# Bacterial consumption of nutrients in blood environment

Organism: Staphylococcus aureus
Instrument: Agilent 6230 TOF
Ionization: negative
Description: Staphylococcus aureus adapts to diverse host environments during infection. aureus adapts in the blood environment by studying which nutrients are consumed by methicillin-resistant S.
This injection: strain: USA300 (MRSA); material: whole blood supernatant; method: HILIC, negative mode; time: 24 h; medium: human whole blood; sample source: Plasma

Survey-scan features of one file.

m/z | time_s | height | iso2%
277.042 | 165 | 7.2e3 | -
341.008 | 165 | 6.3e3 | -
288.996 | 166 | 9.0e3 | -
653.293 | 166 | 6.9e3 | -
437.057 | 166 | 5.9e3 | -
197.026 | 167 | 9.6e3 | -
208.953 | 168 | 1.1e4 | -
766.751 | 168 | 9.7e3 | -
521.215 | 168 | 9.2e3 | -
339.073 | 168 | 8.0e3 | -
166.988 | 168 | 6.4e3 | -
378.240 | 168 | 6.1e3 | -
750.775 | 169 | 2.7e4 | -
298.026 | 169 | 1.3e4 | -
476.218 | 169 | 1.2e4 | -
573.219 | 169 | 8.4e3 | -
502.162 | 169 | 7.1e3 | -
254.044 | 169 | 6.8e3 | -
190.026 | 169 | 6.2e3 | -
461.218 | 170 | 9.0e3 | -
316.015 | 170 | 7.4e3 | -
362.949 | 170 | 6.8e3 | -
739.785 | 170 | 6.7e3 | -
447.204 | 171 | 1.1e4 | -
198.926 | 171 | 9.4e3 | -
268.988 | 172 | 1.4e4 | -
352.963 | 172 | 1.1e4 | -
282.976 | 172 | 9.2e3 | -
195.938 | 172 | 8.2e3 | -
788.750 | 172 | 7.3e3 | -
587.256 | 172 | 6.8e3 | -
214.007 | 172 | 5.9e3 | -
652.798 | 173 | 3.4e4 | -
198.025 | 173 | 1.3e4 | -
235.988 | 173 | 8.3e3 | -
333.052 | 173 | 7.6e3 | -
570.812 | 173 | 7.6e3 | -
294.916 | 174 | 1.3e4 | -
690.779 | 174 | 9.4e3 | -
450.841 | 174 | 7.9e3 | -
412.150 | 174 | 6.7e3 | -
581.833 | 174 | 6.5e3 | -
529.109 | 174 | 6.1e3 | -
548.815 | 175 | 1.2e4 | -
1058.906 | 175 | 6.6e3 | -
243.026 | 175 | 6.6e3 | -
125.928 | 175 | 6.5e3 | -
554.822 | 176 | 3.2e4 | -
336.887 | 176 | 2.9e4 | -
456.845 | 176 | 1.7e4 | -
352.885 | 176 | 1.1e4 | -
222.960 | 176 | 1.1e4 | -
592.808 | 176 | 7.1e3 | -
418.091 | 176 | 6.3e3 | -
668.778 | 177 | 1.1e4 | -
290.905 | 177 | 6.6e3 | -
220.955 | 177 | 6.5e3 | -
204.981 | 178 | 1.0e4 | -
179.049 | 178 | 6.4e3 | -
1092.055 | 178 | 6.2e3 | -
772.756 | 179 | 1.3e4 | -
232.936 | 179 | 1.2e4 | -
223.951 | 179 | 1.1e4 | -
299.142 | 179 | 1.0e4 | -
439.169 | 179 | 1.0e4 | -
870.735 | 179 | 8.7e3 | -
497.182 | 179 | 5.9e3 | -
208.951 | 180 | 9.6e3 | -
252.908 | 181 | 1.8e4 | -
150.017 | 181 | 6.0e3 | -
537.065 | 182 | 1.2e4 | -
299.150 | 182 | 1.0e4 | -
195.935 | 182 | 1.0e4 | -
204.979 | 182 | 9.6e3 | -
317.027 | 182 | 8.3e3 | -
657.023 | 182 | 7.2e3 | -
543.129 | 182 | 6.6e3 | -
674.780 | 183 | 1.6e4 | -
469.141 | 183 | 1.3e4 | -
483.155 | 183 | 1.2e4 | -
174.953 | 183 | 1.1e4 | -
394.845 | 183 | 1.1e4 | -
507.243 | 183 | 9.5e3 | -
502.153 | 183 | 9.2e3 | -
794.739 | 183 | 8.0e3 | -
126.984 | 183 | 7.5e3 | -
1039.682 | 183 | 6.7e3 | -
788.734 | 183 | 6.6e3 | -
472.821 | 183 | 6.3e3 | -
998.645 | 183 | 6.2e3 | -
377.085 | 184 | 2.2e4 | -
439.086 | 184 | 1.8e4 | -
154.961 | 184 | 1.5e4 | -
493.237 | 184 | 1.1e4 | -
294.905 | 184 | 1.0e4 | -
696.763 | 184 | 9.3e3 | -
111.003 | 184 | 8.4e3 | -
213.924 | 184 | 7.9e3 | -
173.999 | 184 | 7.1e3 | -
455.119 | 184 | 6.7e3 | -
244.063 | 184 | 6.3e3 | -
576.803 | 185 | 1.5e4 | -
482.132 | 185 | 9.3e3 | -
514.803 | 185 | 8.2e3 | -
529.110 | 185 | 6.7e3 | -
63.992 | 186 | 2.6e4 | -
217.043 | 186 | 1.5e4 | -
116.953 | 186 | 1.2e4 | -
379.083 | 186 | 9.5e3 | -
387.109 | 186 | 8.9e3 | -
72.993 | 186 | 7.2e3 | -
404.105 | 186 | 6.4e3 | -
178.841 | 187 | 1.7e4 | -
252.997 | 187 | 1.2e4 | -
997.640 | 187 | 8.0e3 | -
250.056 | 187 | 7.9e3 | -
451.185 | 187 | 6.4e3 | -
156.865 | 188 | 7.6e3 | -
183.024 | 189 | 9.9e3 | -
592.782 | 189 | 5.9e3 | -
62.987 | 190 | 1.8e4 | -
272.914 | 190 | 1.6e4 | -
154.868 | 190 | 1.1e4 | -
219.052 | 190 | 1.1e4 | -
139.012 | 190 | 9.4e3 | -
265.035 | 190 | 7.4e3 | -
177.038 | 190 | 7.4e3 | -
222.956 | 190 | 7.3e3 | -
218.963 | 190 | 7.3e3 | -
1013.658 | 190 | 6.6e3 | -
249.965 | 191 | 1.5e4 | -
176.842 | 191 | 1.2e4 | -
174.947 | 191 | 1.2e4 | -
141.923 | 191 | 1.1e4 | -
157.862 | 191 | 1.1e4 | -
157.975 | 191 | 8.0e3 | -
202.014 | 191 | 7.1e3 | -
847.694 | 192 | 6.4e3 | -
254.975 | 193 | 9.0e3 | -
202.093 | 193 | 8.6e3 | -
961.013 | 193 | 6.7e3 | -
491.230 | 193 | 6.6e3 | -
1058.943 | 193 | 5.9e3 | -
819.072 | 194 | 1.5e4 | -
939.031 | 194 | 9.1e3 | -
190.026 | 194 | 8.9e3 | -
328.184 | 194 | 8.1e3 | -
175.039 | 194 | 7.6e3 | -
157.009 | 195 | 1.7e4 | -
699.119 | 195 | 1.6e4 | -
248.035 | 195 | 9.4e3 | -
293.175 | 195 | 5.9e3 | -
721.096 | 196 | 1.7e4 | -
823.553 | 196 | 1.3e4 | -
659.095 | 196 | 1.1e4 | -
617.154 | 196 | 8.6e3 | -
420.128 | 196 | 8.3e3 | -
70.946 | 196 | 7.5e3 | -
283.071 | 196 | 7.2e3 | -
205.027 | 196 | 6.6e3 | -
669.123 | 196 | 6.0e3 | -
549.167 | 197 | 2.9e4 | -
144.032 | 197 | 1.7e4 | -
195.041 | 197 | 1.6e4 | -
841.054 | 197 | 1.1e4 | -
270.920 | 197 | 1.1e4 | -
628.176 | 197 | 1.1e4 | -
243.965 | 197 | 9.0e3 | -
250.058 | 197 | 8.2e3 | -
418.079 | 197 | 8.2e3 | -
566.157 | 197 | 8.2e3 | -
203.047 | 197 | 7.9e3 | -
161.003 | 197 | 7.9e3 | -
223.035 | 197 | 6.9e3 | -
542.139 | 197 | 6.4e3 | -
137.891 | 198 | 1.2e4 | -
341.943 | 198 | 8.9e3 | -
439.919 | 198 | 7.1e3 | -
597.097 | 198 | 6.6e3 | -
559.878 | 198 | 5.8e3 | -
174.948 | 199 | 1.0e4 | -
251.065 | 199 | 6.7e3 | -
283.066 | 199 | 6.7e3 | -
779.052 | 199 | 6.5e3 | -
218.961 | 199 | 6.3e3 | -
97.968 | 199 | 6.1e3 | -
201.043 | 200 | 9.2e3 | -
161.041 | 200 | 8.1e3 | -
187.008 | 200 | 8.0e3 | -
861.710 | 200 | 6.1e3 | -
200.095 | 201 | 1.2e4 | -
243.036 | 201 | 6.9e3 | -
362.945 | 201 | 6.8e3 | -
164.006 | 201 | 6.4e3 | -
171.056 | 202 | 2.0e4 | -
156.924 | 202 | 1.1e4 | -
264.933 | 202 | 1.1e4 | -
461.900 | 202 | 6.4e3 | -
341.198 | 203 | 9.0e3 | -
264.971 | 203 | 7.2e3 | -
138.963 | 203 | 6.4e3 | -
198.067 | 203 | 6.1e3 | -
197.998 | 204 | 1.7e4 | -
201.045 | 204 | 9.6e3 | -
518.225 | 204 | 7.4e3 | -
499.309 | 204 | 7.1e3 | -
316.018 | 204 | 6.2e3 | -
237.081 | 205 | 1.2e4 | -
317.030 | 205 | 9.1e3 | -
247.047 | 205 | 6.2e3 | -
174.001 | 205 | 6.2e3 | -
165.020 | 206 | 2.4e4 | -
984.994 | 206 | 1.4e4 | -
214.009 | 206 | 1.1e4 | -
352.888 | 206 | 6.1e3 | -
230.008 | 207 | 2.6e4 | -
225.020 | 207 | 1.5e4 | -
173.044 | 207 | 1.2e4 | -
284.966 | 207 | 1.2e4 | -
504.207 | 207 | 8.8e3 | -
265.038 | 207 | 7.6e3 | -
431.126 | 207 | 6.4e3 | -
383.137 | 207 | 5.9e3 | -
269.129 | 208 | 1.6e4 | -
290.013 | 208 | 1.3e4 | -
267.117 | 208 | 8.9e3 | -
180.838 | 208 | 8.3e3 | -
309.993 | 209 | 1.4e4 | -
100.003 | 209 | 1.2e4 | -
236.092 | 209 | 6.7e3 | -
224.047 | 209 | 6.6e3 | -
194.032 | 210 | 6.5e3 | -
498.304 | 211 | 2.4e4 | -
235.091 | 211 | 1.1e4 | -
220.958 | 212 | 1.1e4 | -
277.002 | 212 | 6.6e3 | -
282.974 | 213 | 2.5e4 | -
157.978 | 213 | 1.3e4 | -
238.976 | 213 | 8.3e3 | -
551.363 | 213 | 8.3e3 | 46
466.260 | 213 | 6.4e3 | -
154.926 | 214 | 3.0e4 | -
736.456 | 214 | 2.3e4 | -
763.476 | 214 | 2.2e4 | -
175.044 | 214 | 8.9e3 | -
578.381 | 214 | 7.0e3 | -
439.238 | 215 | 1.2e4 | -
268.902 | 215 | 8.8e3 | -
737.454 | 216 | 2.0e4 | -
264.970 | 216 | 7.2e3 | -
277.074 | 216 | 6.3e3 | -
445.137 | 216 | 6.0e3 | -
213.962 | 217 | 3.1e4 | -
130.956 | 217 | 2.5e4 | -
272.928 | 217 | 1.8e4 | -
180.966 | 217 | 1.1e4 | -
267.114 | 217 | 9.2e3 | -
298.088 | 217 | 6.0e3 | -
111.865 | 218 | 1.1e4 | -
573.494 | 219 | 1.0e4 | -
377.087 | 219 | 7.9e3 | -
201.048 | 219 | 7.5e3 | -
699.475 | 219 | 6.1e3 | -
243.037 | 219 | 5.9e3 | -
379.092 | 219 | 5.8e3 | -
250.057 | 220 | 7.5e3 | -
369.115 | 220 | 6.7e3 | -
570.134 | 221 | 2.6e4 | -
309.989 | 221 | 1.4e4 | -
195.937 | 221 | 1.1e4 | -
299.149 | 221 | 7.5e3 | -
317.027 | 221 | 7.2e3 | -
236.090 | 221 | 6.0e3 | -
264.933 | 222 | 1.1e4 | -
578.283 | 222 | 6.5e3 | -
322.910 | 222 | 5.9e3 | -
372.123 | 222 | 5.8e3 | -
283.968 | 223 | 6.6e3 | -
352.896 | 224 | 1.5e4 | -
480.307 | 224 | 1.3e4 | -
173.045 | 224 | 8.7e3 | -
181.946 | 224 | 6.5e3 | -
500.279 | 224 | 6.4e3 | -
92.927 | 225 | 1.5e4 | -
270.916 | 225 | 1.2e4 | -
626.546 | 225 | 1.2e4 | -
478.293 | 225 | 9.9e3 | -
738.455 | 225 | 9.4e3 | -
1022.492 | 225 | 7.5e3 | -
243.937 | 225 | 7.1e3 | -
299.926 | 225 | 7.0e3 | -
400.906 | 226 | 6.8e3 | -
278.114 | 226 | 6.7e3 | -
304.920 | 226 | 6.1e3 | -
571.496 | 227 | 2.3e4 | -
215.920 | 227 | 1.4e4 | -
203.964 | 227 | 7.6e3 | -
1056.954 | 227 | 7.4e3 | -
369.121 | 227 | 6.9e3 | -
332.854 | 227 | 5.9e3 | -
320.086 | 227 | 5.8e3 | -
238.928 | 228 | 2.1e4 | -
146.028 | 228 | 1.8e4 | -
225.059 | 228 | 1.5e4 | -
320.915 | 228 | 1.4e4 | -
243.047 | 228 | 7.7e3 | -
286.933 | 228 | 6.1e3 | -
318.913 | 229 | 9.1e3 | -
338.897 | 229 | 8.6e3 | -
476.278 | 229 | 8.4e3 | -
203.969 | 229 | 6.0e3 | -
116.927 | 230 | 1.5e4 | -
264.941 | 230 | 1.1e4 | -
189.003 | 230 | 6.1e3 | -
246.005 | 230 | 5.9e3 | -
350.880 | 230 | 5.8e3 | -
235.958 | 231 | 3.1e4 | -
293.905 | 231 | 2.8e4 | -
303.921 | 231 | 2.6e4 | -
372.895 | 231 | 2.4e4 | -
278.902 | 231 | 2.2e4 | -
133.949 | 231 | 1.4e4 | -
195.935 | 231 | 1.4e4 | -
572.499 | 231 | 1.0e4 | -
218.961 | 231 | 8.8e3 | -
209.023 | 231 | 7.9e3 | -
285.934 | 232 | 8.1e3 | -
296.975 | 232 | 7.8e3 | -
318.919 | 233 | 1.2e4 | -
156.927 | 233 | 8.2e3 | -
286.939 | 233 | 7.0e3 | -
172.048 | 233 | 6.6e3 | -
163.964 | 233 | 6.4e3 | -
238.923 | 234 | 2.4e4 | -
223.950 | 234 | 2.3e4 | -
222.943 | 234 | 1.7e4 | -
356.892 | 234 | 1.6e4 | -
215.923 | 234 | 1.3e4 | -
452.277 | 234 | 1.0e4 | -
232.940 | 234 | 9.7e3 | -
374.879 | 234 | 9.3e3 | -
260.911 | 234 | 9.1e3 | -
201.053 | 234 | 7.1e3 | -
175.048 | 234 | 6.6e3 | -
178.942 | 235 | 2.9e4 | -
267.117 | 235 | 9.8e3 | -
162.966 | 235 | 9.3e3 | -
299.928 | 235 | 8.2e3 | -
405.225 | 235 | 6.3e3 | -
321.914 | 236 | 2.0e4 | -
358.879 | 236 | 6.7e3 | -
381.897 | 236 | 6.6e3 | -
242.937 | 236 | 6.3e3 | -
299.150 | 236 | 6.0e3 | -
293.910 | 237 | 2.6e4 | -
240.098 | 237 | 1.5e4 | -
368.904 | 237 | 9.3e3 | -
193.939 | 237 | 7.4e3 | -
371.900 | 237 | 6.2e3 | -
850.559 | 238 | 3.1e4 | -
258.915 | 238 | 2.6e4 | -
198.927 | 238 | 2.3e4 | -
840.531 | 238 | 1.9e4 | -
240.937 | 238 | 1.6e4 | -
236.920 | 238 | 1.4e4 | -
309.991 | 238 | 1.3e4 | -
220.952 | 238 | 1.3e4 | -
902.527 | 238 | 1.3e4 | -
302.923 | 238 | 7.9e3 | -
285.937 | 238 | 7.6e3 | -
390.873 | 238 | 7.1e3 | -
350.885 | 238 | 6.1e3 | -
434.869 | 238 | 6.0e3 | -
121.943 | 239 | 1.1e4 | -
207.012 | 239 | 7.3e3 | -
291.922 | 240 | 1.7e4 | -
215.921 | 240 | 1.2e4 | -
1021.580 | 240 | 1.1e4 | -
94.924 | 240 | 1.0e4 | -
904.544 | 240 | 7.5e3 | -
314.906 | 240 | 6.4e3 | -
183.010 | 240 | 6.4e3 | -
256.924 | 241 | 2.7e4 | -
852.571 | 241 | 2.3e4 | -
842.540 | 241 | 1.8e4 | -
633.325 | 241 | 1.4e4 | -
305.057 | 241 | 1.1e4 | -
277.905 | 241 | 1.1e4 | -
918.544 | 241 | 9.5e3 | -
814.514 | 241 | 7.7e3 | -
439.231 | 241 | 7.6e3 | -
920.559 | 241 | 6.1e3 | -
824.543 | 242 | 1.3e4 | -
280.103 | 242 | 7.4e3 | -
264.968 | 242 | 6.9e3 | -
260.033 | 242 | 6.8e3 | -
1035.805 | 243 | 8.1e3 | -
432.882 | 243 | 6.0e3 | -
266.979 | 243 | 6.0e3 | -
160.841 | 244 | 2.2e4 | -
